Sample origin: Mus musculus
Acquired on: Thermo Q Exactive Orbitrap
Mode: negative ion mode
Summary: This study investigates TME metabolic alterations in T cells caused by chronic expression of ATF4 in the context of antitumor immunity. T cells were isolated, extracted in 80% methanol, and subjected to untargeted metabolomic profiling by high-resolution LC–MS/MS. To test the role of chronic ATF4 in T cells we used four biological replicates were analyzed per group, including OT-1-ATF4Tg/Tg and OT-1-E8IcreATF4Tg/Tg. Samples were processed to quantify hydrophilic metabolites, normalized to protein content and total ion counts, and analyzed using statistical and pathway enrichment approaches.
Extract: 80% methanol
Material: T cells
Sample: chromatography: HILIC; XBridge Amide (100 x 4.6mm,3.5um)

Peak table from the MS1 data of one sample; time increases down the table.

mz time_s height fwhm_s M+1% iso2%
131.0755 247 6.0e4 27 - -
195.1025 247 5.7e4 22 - -
121.3093 247 4.7e4 18 - -
206.0821 247 4.2e4 120 - -
239.0771 247 4.0e4 20 - -
60.0199 247 4.0e4 104 - -
130.2428 249 3.6e5 23 - -
121.0445 249 3.4e5 12 - -
121.0137 249 2.8e5 8 - -
89.1127 249 2.1e5 25 - -
116.0678 249 1.7e5 41 - -
130.1044 249 1.5e5 25 - -
89.0340 249 1.0e5 20 - -
116.2027 249 9.2e4 30 - -
167.0350 249 8.3e4 87 - -
120.7511 249 7.3e4 28 - -
90.0305 249 3.8e4 23 - -
130.0469 251 2.7e5 13 - -
129.9334 251 1.7e5 25 - -
88.9375 251 1.1e5 22 - -
130.0976 251 1.0e5 35 - -
181.0505 251 9.6e4 37 - -
159.0298 251 5.7e4 97 - -
145.0619 251 5.6e4 18 - -
751.5530 251 4.6e4 15 - -
254.9677 251 3.5e4 13 - -
62.0213 251 2.9e4 18 - -
121.0206 252 2.2e5 20 - -
496.2815 252 1.6e5 18 - -
204.0358 252 1.1e5 38 - -
723.5205 252 4.4e4 17 - -
78.0350 252 4.0e4 110 - -
121.0353 254 4.7e5 45 - -
146.9659 254 4.3e5 23 - -
157.0870 254 4.1e5 77 - -
121.0191 254 1.6e5 7 - -
89.0151 254 7.8e4 39 - -
295.1396 254 6.6e4 27 - -
202.1084 254 6.3e4 37 - -
135.0504 254 5.2e4 8 - -
126.0388 254 3.8e4 24 - -
121.0147 256 2.5e5 15 - -
121.0455 256 2.4e5 17 - -
214.1447 256 1.5e5 25 - -
119.0170 256 7.6e4 39 - -
259.0640 256 7.4e4 37 - -
126.0198 256 6.0e4 97 - -
124.0368 256 5.1e4 55 - -
217.1444 256 4.1e4 10 - -
119.0699 256 3.6e4 32 - -
121.0646 257 4.8e5 22 - -
92.0346 257 4.0e5 198 - -
124.0403 257 3.9e5 35 - -
281.0220 257 3.7e5 44 - -
197.8078 257 3.0e5 17 - -
195.8108 257 2.0e5 18 - -
199.8049 257 1.3e5 17 - -
190.1084 257 8.7e4 187 - -
206.0071 257 7.7e4 32 - -
767.5471 257 4.1e4 28 - -
227.1035 257 4.0e4 45 - -
125.0243 257 3.8e4 15 - -
418.1197 257 3.6e4 17 - -
208.0725 257 3.4e4 25 - -
94.9806 257 2.8e4 10 - -
121.0366 259 2.7e5 37 - -
89.0024 259 1.7e5 43 - -
130.0953 259 1.5e5 108 - -
217.0172 259 1.3e5 79 - -
135.9210 259 5.5e4 17 - -
158.0902 259 5.0e4 33 - -
121.1012 259 4.2e4 30 - -
212.0906 259 3.6e4 18 - -
301.0094 259 3.5e4 15 - -
120.8891 261 4.0e5 25 - -
129.9308 261 2.0e5 25 - -
162.9398 261 1.0e5 18 - -
221.9808 261 8.7e4 27 - -
133.0755 261 7.5e4 52 - -
116.1061 261 6.6e4 23 - -
299.1499 261 6.4e4 25 - -
267.2328 261 5.5e4 44 - -
130.0660 261 5.0e4 89 - -
119.1710 261 3.4e4 17 - -
282.2516 261 3.4e4 30 - -
257.1756 261 2.9e4 7 - -
121.1692 262 4.9e5 12 - -
121.0393 262 2.4e5 18 - -
130.0982 262 1.2e5 22 - -
179.0561 262 7.6e4 170 - -
146.0540 262 5.9e4 47 - -
122.0689 262 5.1e4 39 - -
701.5362 262 4.9e4 19 - -
145.0408 262 4.0e4 41 - -
77.0156 262 3.6e4 25 - -
116.0673 264 1.7e5 27 - -
119.9470 264 6.7e4 18 - -
121.3096 264 4.8e4 12 - -
163.0149 264 3.1e4 10 - -
118.0759 266 6.8e4 38 - -
115.0595 266 6.7e4 39 - -
275.0897 266 6.4e4 47 - -
141.0558 266 5.2e4 12 - -
172.0616 266 5.2e4 27 - -
127.0766 266 4.6e4 24 - -
217.1081 266 3.9e4 32 - -
209.0454 266 3.7e4 67 - -
96.9874 266 3.5e4 14 - -
120.0383 267 3.6e5 12 - -
121.0152 267 2.3e5 14 - -
89.0477 267 1.4e5 47 - -
222.0982 267 1.4e5 294 - -
190.0721 267 5.0e4 116 - -
217.1191 267 3.9e4 42 - -
177.0557 267 3.0e4 15 - -
121.0655 269 4.6e5 57 - -
193.0715 269 8.5e4 14 - -
213.0888 269 5.3e4 50 - -
203.0825 269 4.5e4 84 - -
189.0169 269 3.9e4 20 - -
119.0001 269 3.8e4 121 - -
100.0403 269 3.6e4 14 - -
187.0513 269 3.4e4 62 - -
121.0441 271 2.6e5 10 - -
122.0353 271 1.5e5 22 - -
130.1045 271 1.3e5 14 - -
178.9881 271 1.2e5 61 - -
89.0342 271 9.3e4 24 - -
116.0857 271 4.4e4 138 - -
213.1130 271 3.6e4 15 - -
175.0612 271 3.4e4 17 - -
116.0682 273 1.2e5 12 - -
158.9950 273 4.5e4 42 - -
146.1016 274 1.0e5 245 - -
233.0429 274 8.8e4 49 - -
92.0116 274 8.4e4 15 - -
745.5606 274 4.7e4 35 - -
183.1389 274 3.3e4 15 - -
242.2204 276 4.5e4 52 - -
274.1193 276 3.7e4 19 - -
137.0435 276 2.9e4 20 - -
728.5624 278 7.2e4 37 - -
142.0257 278 5.8e4 45 - -
125.0244 278 5.5e4 133 - -
127.0148 278 4.5e4 88 - -
233.1546 278 4.2e4 15 - -
207.0509 278 3.6e4 42 - -
301.0096 279 4.9e4 40 - -
117.0780 279 3.2e4 19 - -
152.0646 281 4.2e4 130 - -
158.0610 281 3.4e4 20 - -
116.0768 283 1.2e5 10 - -
119.0394 283 6.1e4 37 - -
131.0750 283 4.1e4 15 - -
249.1352 283 3.3e4 22 - -
170.0459 283 3.2e4 13 - -
170.0572 283 3.0e4 100 - -
80.9171 284 3.6e5 46 - -
157.0506 284 2.2e5 66 - -
135.0506 284 5.1e4 30 - -
181.0983 284 4.5e4 56 - -
138.0560 284 4.2e4 24 - -
120.8891 286 2.8e5 10 - -
434.2662 288 4.4e5 7 - -
121.0451 288 1.6e5 12 - -
374.2448 288 1.4e5 15 - -
217.0828 288 1.2e5 20 - -
248.9732 288 1.2e5 15 - -
473.2828 288 7.2e4 8 - -
156.9975 288 6.6e4 70 - -
124.0039 288 4.4e4 86 - -
152.0354 288 3.9e4 12 - -
125.0436 288 3.7e4 49 - -
127.0402 289 2.3e5 39 - -
129.9332 289 1.3e5 10 - -
142.9172 289 1.1e5 44 - -
110.8990 289 8.0e4 30 - -
88.9373 289 7.8e4 10 - -
89.0355 289 6.0e4 29 - -
179.0929 289 5.6e4 40 - -
131.0762 289 5.6e4 22 - -
111.0089 289 4.5e4 49 - -
84.0095 289 4.5e4 30 - -
110.0359 289 4.4e4 117 - -
158.0903 289 3.8e4 13 - -
112.0515 289 3.6e4 27 - -
184.0808 289 3.5e4 34 - -
259.1182 289 2.7e4 8 - -
187.0420 289 2.6e4 17 - -
120.0383 291 3.8e5 22 - -
130.0830 291 3.7e5 8 - -
194.9620 291 1.7e5 77 - -
138.0309 291 3.9e4 17 - -
131.0311 291 3.2e4 15 - -
213.1132 291 3.0e4 24 - -
78.9191 293 3.3e5 44 - -
140.9193 293 1.0e5 39 - -
124.0015 293 8.7e4 90 - -
243.0806 293 5.7e4 40 - -
182.0572 293 4.6e4 51 - -
180.9852 293 4.6e4 61 - -
94.9719 293 2.9e4 22 - -
169.0619 294 6.3e4 100 - -
208.0727 294 5.6e4 76 - -
178.0622 294 3.6e4 37 - -
282.0253 294 3.0e4 12 - -
61.0204 294 3.0e4 12 - -
121.0661 296 2.2e5 19 - -
116.1061 296 5.3e4 29 - -
184.0617 296 3.8e4 25 - -
120.9940 298 3.1e5 25 - -
265.0746 298 6.0e4 78 - -
212.1040 298 5.7e4 105 - -
126.0390 298 4.5e4 100 - -
141.0557 298 4.1e4 90 - -
242.2205 298 3.5e4 34 - -
249.1355 298 3.4e4 49 - -
317.1828 298 3.0e4 8 - -
96.9874 298 2.8e4 10 - -
108.0454 298 2.8e4 24 - -
121.1690 300 2.9e5 10 - -
196.9591 300 8.2e4 25 - -
116.9285 300 8.2e4 71 - -
838.5660 300 6.2e4 30 - -
129.0508 300 5.0e4 34 - -
189.1132 300 4.5e4 17 - -
187.0612 300 4.5e4 49 - -
332.0589 300 4.4e4 30 - -
229.0981 300 3.9e4 34 - -
204.0957 300 3.6e4 64 - -
243.0621 300 3.0e4 10 - -
124.0403 301 3.4e5 25 - -
192.0666 301 2.5e5 110 - -
130.1260 301 1.7e5 8 - -
217.1081 301 4.9e4 17 - -
227.0924 301 3.0e4 24 - -
810.5329 301 2.6e4 12 - -
121.0254 303 4.9e5 25 - -
131.0349 303 2.3e5 27 - -
885.5562 303 1.1e5 27 61 -
69.0094 303 8.0e4 93 - -
786.5336 303 5.9e4 29 - -
211.0917 303 5.1e4 46 - -
93.0094 303 5.0e4 22 - -
257.1619 303 4.9e4 89 - -
239.0771 303 4.2e4 122 - -
140.0716 303 3.4e4 13 - -
175.0613 303 2.7e4 10 - -
130.0825 305 4.9e5 42 - -
89.0339 305 8.2e4 19 - -
319.1301 305 7.1e4 62 - -
234.1076 305 6.3e4 103 - -
121.0150 306 1.3e5 19 - -
87.0453 306 1.2e5 15 - -
144.0415 306 1.1e5 68 - -
119.0304 306 6.6e4 13 - -
115.9401 306 6.1e4 34 - -
836.5471 306 5.2e4 35 - -
131.0544 306 3.9e4 37 - -
214.0486 306 3.6e4 42 - -
118.8988 306 2.7e4 17 - -
120.8895 308 2.1e5 7 - -
129.9314 308 1.8e5 7 - -
88.9363 308 1.1e5 8 - -
119.0394 308 6.2e4 19 - -
121.0495 308 4.8e4 35 - -
887.5670 308 4.2e4 20 - -
146.9831 308 3.1e4 15 - -
124.0404 310 3.8e5 88 - -
861.5565 310 1.4e5 25 57 -
130.1048 310 1.0e5 27 - -
122.0353 310 9.9e4 8 - -
199.1339 310 3.4e4 58 - -
117.0781 310 2.6e4 12 - -
121.0258 311 4.7e5 8 - -
120.9927 311 1.8e5 15 - -
328.1767 311 6.2e4 15 - -
332.0591 311 4.8e4 25 - -
180.0779 311 3.6e4 47 - -
139.9756 311 3.5e4 39 - -
124.0369 311 2.9e4 12 - -
760.5189 313 1.1e5 20 50 -
127.0011 313 6.8e4 19 - -
790.5584 313 6.0e4 27 - -
250.1164 313 4.2e4 29 - -
207.0509 313 3.9e4 10 - -
274.1194 313 3.5e4 32 - -
233.1546 313 3.3e4 30 - -
183.1390 315 4.3e4 12 - -
130.0826 316 4.4e5 30 - -
130.2444 316 9.4e4 29 - -
121.1705 316 8.6e4 29 - -
374.2450 316 4.7e4 12 - -
267.0905 316 4.1e4 52 - -
124.0501 316 3.1e4 35 - -
130.0932 318 4.6e5 7 - -
863.5713 318 1.5e5 19 46 -
120.0667 318 4.6e4 125 - -
128.0177 318 4.4e4 46 - -
82.0301 318 3.4e4 64 - -
144.0747 318 3.3e4 44 - -
100.0403 318 3.2e4 44 - -
203.0925 320 3.4e5 69 - -
788.5499 320 3.1e5 25 49 -
73.0296 320 2.5e5 153 - -
293.1757 320 7.2e4 51 - -
835.5374 320 5.5e4 37 - -
120.8901 321 1.6e5 25 - -
166.0510 321 1.2e5 32 - -
158.9391 321 7.9e4 56 - -
435.2696 321 6.7e4 15 - -
156.9976 321 5.9e4 24 - -
121.0453 321 5.4e4 19 - -
293.1253 321 5.0e4 52 - -
66.0178 321 4.8e4 83 - -
131.0762 321 4.3e4 15 - -
191.1077 321 4.1e4 52 - -
165.0193 321 3.6e4 20 - -
263.1287 321 3.5e4 13 - -
286.1291 321 3.3e4 20 - -
88.9363 323 1.6e5 12 - -
173.0819 323 1.5e5 129 - -
130.1040 323 8.8e4 49 - -
86.0251 323 5.5e4 130 - -
181.0871 323 3.3e4 34 - -
96.9874 323 3.1e4 17 - -
97.0658 323 2.6e4 14 - -
85.0298 325 3.1e5 56 - -
87.0453 325 1.9e5 37 - -
282.2518 325 3.1e4 27 - -
192.0878 325 3.0e4 15 - -
217.1191 325 2.6e4 17 - -
285.1259 327 2.5e5 19 - -
121.0255 327 1.8e5 29 - -
260.1613 327 3.3e4 68 - -
119.0698 327 3.2e4 51 - -
254.2204 327 3.0e4 12 - -
120.0383 328 4.1e5 56 - -
130.2427 328 3.2e5 12 - -
89.1125 328 1.9e5 12 - -
416.0222 328 1.3e5 106 - -
200.1291 328 7.6e4 59 - -
116.1050 328 7.2e4 83 - -
160.9114 328 4.6e4 101 - -
93.0094 328 3.8e4 24 - -
207.0508 328 3.7e4 41 - -
172.0614 328 3.6e4 22 - -
142.0410 328 3.5e4 10 - -
143.0713 330 4.1e5 91 - -
238.9938 330 1.0e5 64 - -
223.0199 330 8.5e4 64 - -
242.1163 330 8.0e4 25 - -
139.9756 330 5.8e4 24 - -
84.0095 330 4.8e4 22 - -
297.2435 330 4.1e4 68 - -
137.0436 330 3.3e4 31 - -
434.2660 332 1.7e5 7 - -
168.0666 332 1.3e5 34 - -
89.0022 332 1.3e5 22 - -
266.1606 332 1.2e5 41 - -
89.9960 332 7.6e4 22 - -
189.0669 332 5.4e4 106 - -
143.0461 332 5.0e4 98 - -
198.0537 332 4.6e4 29 - -
213.1859 332 4.1e4 32 - -
138.0561 332 3.2e4 25 - -
204.0431 332 3.2e4 20 - -
242.1760 332 3.1e4 12 - -
115.0037 332 2.9e4 14 - -
161.0568 332 2.8e4 44 - -
156.9975 333 5.8e4 12 - -
184.9857 333 5.5e4 22 - -
253.1445 333 3.9e4 10 - -
157.0699 333 3.6e4 90 - -
163.0150 333 3.1e4 39 - -
271.2276 333 2.9e4 54 - -
160.9411 333 2.9e4 24 - -
242.2206 335 3.4e4 15 - -
233.0932 335 2.6e4 30 - -
131.0925 337 1.1e5 24 - -
132.9542 337 3.7e4 30 - -
116.0785 337 3.6e4 25 - -
170.0822 337 3.5e4 86 - -
145.0408 337 3.4e4 57 - -
94.9720 337 3.0e4 49 - -
136.0073 337 3.0e4 37 - -
184.0614 338 3.4e4 19 - -
144.0304 338 3.2e4 37 - -
144.0454 340 3.4e5 157 - -
132.0915 340 2.7e5 69 - -
127.0012 340 7.9e4 36 - -
116.0772 340 7.6e4 74 - -
88.9374 340 7.1e4 25 - -
228.0642 340 6.3e4 71 - -
152.0352 340 4.3e4 39 - -
116.0628 340 3.5e4 66 - -
184.1342 340 3.2e4 52 - -
192.0878 340 3.2e4 34 - -
162.0772 342 3.3e5 297 - -
116.0673 342 1.5e5 56 - -
